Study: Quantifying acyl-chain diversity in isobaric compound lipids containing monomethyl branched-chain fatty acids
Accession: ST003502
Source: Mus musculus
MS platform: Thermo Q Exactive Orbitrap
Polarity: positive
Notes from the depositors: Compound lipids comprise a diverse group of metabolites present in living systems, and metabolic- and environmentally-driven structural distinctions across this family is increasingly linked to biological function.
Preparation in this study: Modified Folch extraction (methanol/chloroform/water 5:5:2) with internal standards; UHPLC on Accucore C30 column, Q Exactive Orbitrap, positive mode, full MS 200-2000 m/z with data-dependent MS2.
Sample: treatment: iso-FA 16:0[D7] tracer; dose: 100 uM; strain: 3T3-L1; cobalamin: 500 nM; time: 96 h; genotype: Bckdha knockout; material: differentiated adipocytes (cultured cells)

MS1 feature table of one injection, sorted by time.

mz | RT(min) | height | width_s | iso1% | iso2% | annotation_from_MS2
837.8506 | 25.91 | 2.0e7 | 7 | - | - |
908.9346 | 25.91 | 1.6e7 | 7 | 58 | 22 |
922.9501 | 25.91 | 9.1e6 | 7 | 55 | 19 |
880.9039 | 25.91 | 6.5e6 | 7 | 61 | 17 |
907.8451 | 25.92 | 1.3e7 | 8 | 64 | - |
806.7589 | 25.93 | 1.2e7 | 8 | 56 | 16 | C51H96O5 [M+NH4]+
535.5079 | 25.93 | 9.8e6 | 9 | 39 | 8 |
810.7538 | 25.95 | 4.9e7 | 7 | 56 | 17 |
888.7994 | 25.95 | 1.7e7 | 9 | - | - | C56H106NO6+
820.7383 | 25.95 | 1.5e7 | 3 | 57 | - |
829.7977 | 25.95 | 9.4e6 | 3 | 64 | - |
846.7533 | 25.95 | 5.1e6 | 3 | 64 | - |
855.8135 | 25.95 | 5.0e6 | 3 | - | - |
827.7823 | 25.95 | 4.3e6 | 3 | 68 | - |
818.7229 | 25.95 | 4.2e6 | 3 | 60 | - |
794.7223 | 25.95 | 3.9e6 | 3 | 50 | - |
883.8443 | 25.96 | 3.2e8 | 8 | 62 | 21 |
953.9227 | 25.96 | 9.6e6 | 8 | 66 | 24 |
911.8746 | 25.96 | 8.4e6 | 8 | 57 | - |
882.8377 | 25.96 | 7.9e6 | 8 | - | - |
967.9384 | 25.96 | 6.0e6 | 7 | 63 | 22 |
939.9070 | 25.96 | 5.5e6 | 8 | 77 | - |
925.8916 | 25.96 | 3.9e6 | 8 | 62 | - |
780.7426 | 25.98 | 4.0e6 | 8 | 54 | 18 | C49H94O5 [M+NH4]+
886.8578 | 26.02 | 2.1e7 | 10 | - | - |
584.5622 | 26.02 | 1.6e7 | 8 | 42 | 10 |
857.8292 | 26.03 | 9.9e8 | 9 | 59 | 19 |
927.9065 | 26.03 | 3.4e7 | 8 | 65 | 20 |
913.8907 | 26.03 | 2.0e7 | 8 | 62 | - |
941.9220 | 26.03 | 1.7e7 | 8 | 73 | 24 |
899.8748 | 26.03 | 1.1e7 | 8 | 63 | - |
1702.5795 | 26.03 | 4.2e6 | 5 | 140 | 76 |
856.8237 | 26.05 | 2.3e7 | 9 | - | - |
926.8162 | 26.06 | 6.9e6 | 9 | - | - | C59H108NO6+
889.8358 | 26.06 | 5.3e6 | 8 | 78 | 26 |
558.5466 | 26.10 | 2.7e7 | 7 | 37 | 9 |
901.8910 | 26.10 | 2.5e7 | 7 | 61 | 21 |
873.8600 | 26.10 | 8.1e6 | 8 | 69 | 15 |
927.8211 | 26.10 | 5.4e6 | 9 | - | - |
852.8718 | 26.10 | 5.1e6 | 7 | 53 | 21 |
